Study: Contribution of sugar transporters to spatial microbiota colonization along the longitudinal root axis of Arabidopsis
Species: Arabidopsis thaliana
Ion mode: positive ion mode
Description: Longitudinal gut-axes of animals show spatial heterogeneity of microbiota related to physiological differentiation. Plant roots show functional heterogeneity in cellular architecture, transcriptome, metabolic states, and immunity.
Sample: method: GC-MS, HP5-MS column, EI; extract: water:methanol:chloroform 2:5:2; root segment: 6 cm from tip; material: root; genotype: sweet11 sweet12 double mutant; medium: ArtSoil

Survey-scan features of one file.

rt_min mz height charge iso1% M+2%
13.26 279.1 3.0e3 1 24 -
13.26 132.0 2.5e3 - - -
13.26 161.0 2.1e3 - - -
13.26 135.0 2.1e3 - - -
13.26 271.1 1.5e3 - - -
13.26 97.9 1.5e3 - - -
13.26 331.0 1.2e3 - - -
13.26 221.0 5.3e3 - - -
13.26 278.1 5.1e3 - - -
13.26 291.1 4.3e3 - - -
13.26 143.0 4.0e3 - - -
13.26 305.1 3.9e3 - - -
13.26 145.0 3.4e3 - - -
13.26 87.0 2.8e3 - - -
13.26 113.0 2.6e3 - - -
13.26 163.0 2.4e3 - - -
13.26 159.0 2.3e3 - - -
13.26 140.0 2.0e3 - - -
13.26 177.0 2.0e3 - - -
13.26 395.1 1.9e3 - - -
13.26 231.0 1.8e3 1 26 24
13.26 292.0 1.6e3 - - -
13.26 222.0 1.6e3 - - -
13.26 65.0 1.3e3 - - -
13.26 76.0 8.9e3 - - -
13.26 89.0 8.6e3 - - -
13.26 63.0 3.8e3 - - -
13.26 142.0 3.1e3 - - -
13.26 99.0 3.0e3 - - -
13.26 215.1 1.4e3 - - -
13.26 201.0 1.2e3 - - -
13.27 118.0 6.5e3 - - -
13.27 100.0 6.0e3 - - -
13.27 91.0 4.0e3 - - -
13.27 160.0 4.0e3 - - -
13.27 115.0 3.3e3 - - -
13.27 90.0 2.5e3 - - -
13.27 144.0 2.4e3 - - -
13.27 158.0 2.3e3 - - -
13.27 170.1 2.0e3 - - -
13.27 185.1 5.2e3 - - -
13.27 93.0 5.0e3 - - -
13.27 153.0 4.8e3 - - -
13.27 114.0 3.5e3 - - -
13.27 88.0 2.7e3 - - -
13.27 64.0 2.3e3 - - -
13.27 62.0 1.8e3 - - -
13.27 86.0 1.7e3 - - -
13.27 141.0 1.3e3 - - -
13.28 174.1 7.2e3 - - -
13.28 85.0 2.1e3 - - -
13.29 71.1 2.3e3 - - -
13.31 257.1 2.9e3 1 27 18
13.35 146.0 1.6e3 - - -
13.37 271.2 2.7e3 1 27 -
13.38 295.0 2.6e3 1 25 16
13.39 305.1 1.9e3 - - -
13.42 205.1 4.5e3 1 21 -
13.42 217.0 3.5e3 - - -
13.42 394.2 1.2e3 - - -
13.42 87.9 1.4e3 - - -
13.42 101.0 3.2e3 - - -
13.43 116.1 7.8e3 - - -
13.43 87.0 1.7e3 - - -
13.43 161.1 3.2e3 1 21 -
13.43 104.0 1.3e3 - - -
13.44 345.0 1.2e3 - - -
13.45 267.0 1.4e3 - - -
13.48 259.1 5.8e3 1 23 12
13.48 349.1 4.3e3 1 27 24
13.48 231.1 3.1e3 - - -
13.50 100.0 8.0e3 - - -
13.50 99.0 1.9e3 - - -
13.50 187.0 1.7e3 - - -
13.51 186.0 6.9e3 - - -
13.51 341.1 2.4e3 1 35 -
13.51 188.0 2.0e3 - - -
13.52 307.1 4.8e3 1 31 21
13.52 293.1 4.0e3 - - -
13.52 305.1 2.5e3 - - -
13.52 335.1 2.4e3 1 29 -
13.52 277.1 1.8e3 1 32 -
13.52 117.0 6.6e3 - - -
13.52 189.0 4.6e3 - - -
13.52 334.1 4.4e3 - - -
13.52 393.1 2.2e3 - - -
13.52 229.1 2.0e3 - - -
13.52 294.1 1.9e3 - - -
13.52 511.2 1.7e3 1 54 -
13.52 394.2 6.1e3 1 39 19
13.52 319.1 5.4e3 1 32 17
13.52 221.0 2.8e3 - - -
13.52 190.0 1.3e3 - - -
13.52 322.1 1.6e3 1 28 -
13.52 306.1 1.6e3 - - -
13.52 207.9 1.4e3 - - -
13.52 373.0 1.2e3 - - -
13.53 315.1 5.6e3 - - -
13.53 445.1 3.8e3 1 47 27
13.53 266.0 1.6e3 - - -
13.53 101.0 5.3e3 - - -
13.53 370.1 4.1e3 1 28 13
13.53 211.0 3.5e3 1 23 -
13.53 256.0 2.7e3 - - -
13.53 387.1 2.4e3 1 32 -
13.53 328.0 1.7e3 - - -
13.53 241.0 1.2e3 - - -
13.53 314.0 1.2e3 - - -
13.53 225.0 1.3e3 - - -
13.53 284.9 1.3e3 1 23 -
13.54 316.0 1.4e3 - - -
13.55 86.0 1.5e3 - - -
13.55 302.0 1.4e3 - - -
13.56 128.0 9.3e3 - - -
13.56 227.1 5.5e3 - - -
13.56 204.1 4.7e3 - - -
13.56 114.1 4.6e3 - - -
13.56 230.1 3.9e3 - - -
13.56 116.0 3.8e3 - - -
13.56 115.0 3.7e3 - - -
13.56 132.0 3.4e3 - - -
13.56 273.1 3.0e3 1 26 -
13.56 188.1 2.9e3 - - -
13.56 173.0 2.1e3 - - -
13.56 140.0 1.9e3 - - -
13.56 144.0 1.4e3 - - -
13.56 347.1 8.8e3 1 30 16
13.56 229.1 7.4e3 - - -
13.56 126.0 6.8e3 - - -
13.56 145.1 5.9e3 - - -
13.56 100.0 5.7e3 - - -
13.56 139.0 5.5e3 - - -
13.56 301.1 3.9e3 - - -
13.56 146.1 3.1e3 - - -
13.56 228.1 2.3e3 - - -
13.56 83.0 2.2e3 - - -
13.56 102.0 1.7e3 - - -
13.56 172.0 1.6e3 - - -
13.56 272.0 1.6e3 - - -
13.56 142.0 3.4e3 - - -
13.56 362.2 3.1e3 1 40 17
13.56 84.0 2.9e3 - - -
13.56 244.0 2.3e3 - - -
13.56 154.0 1.9e3 - - -
13.56 61.0 1.7e3 - - -
13.56 112.0 1.7e3 - - -
13.57 72.1 3.5e3 - - -
13.57 344.1 2.3e3 - - -
13.57 291.1 2.2e3 - - -
13.57 144.0 1.4e3 - - -
13.57 113.0 2.6e3 - - -
13.57 159.0 2.4e3 - - -
13.57 105.0 2.0e3 - - -
13.57 135.0 2.0e3 - - -
13.57 141.0 1.2e3 - - -
13.57 153.0 1.2e3 - - -
13.57 129.0 8.2e3 - - -
13.57 233.1 6.8e3 - - -
13.57 243.1 3.4e3 - - -
13.57 231.0 3.0e3 - - -
13.57 118.9 1.8e3 - - -
13.57 346.1 1.5e3 - - -
13.57 435.1 1.3e3 1 41 -
13.57 271.0 1.3e3 - - -
13.58 169.0 5.0e3 1 19 -
13.58 143.0 4.1e3 - - -
13.58 317.1 2.9e3 - - -
13.58 234.0 2.8e3 1 18 -
13.58 345.1 2.8e3 - - -
13.58 215.0 2.3e3 - - -
13.58 318.1 2.3e3 - - -
13.58 163.0 2.1e3 - - -
13.58 150.0 2.0e3 - - -
13.58 319.0 1.9e3 - - -
13.58 81.0 1.8e3 - - -
13.58 89.0 1.6e3 - - -
13.58 177.0 1.5e3 - - -
13.58 151.0 1.3e3 - - -
13.58 331.0 3.3e3 1 35 -
13.58 255.0 2.2e3 - - -
13.59 253.0 5.5e3 1 26 -
13.59 309.1 1.3e3 1 29 25
13.62 333.0 1.6e3 - - -
13.62 292.1 7.0e3 1 28 14
13.66 85.1 4.3e3 - - -
13.66 99.0 2.4e3 - - -
13.66 113.0 1.6e3 - - -
13.66 71.1 5.4e3 - - -
13.68 204.0 2.7e3 - - -
13.68 152.0 2.0e3 - - -
13.68 111.0 1.4e3 - - -
13.68 220.0 1.2e3 - - -
13.68 317.1 4.9e3 1 27 12
13.68 201.1 3.4e3 1 24 -
13.68 221.0 3.3e3 1 25 16
13.68 251.0 2.3e3 - - -
13.68 151.0 1.2e3 - - -
13.69 104.0 1.3e3 - - -
13.69 247.1 2.8e3 1 22 -
13.69 97.0 1.8e3 - - -
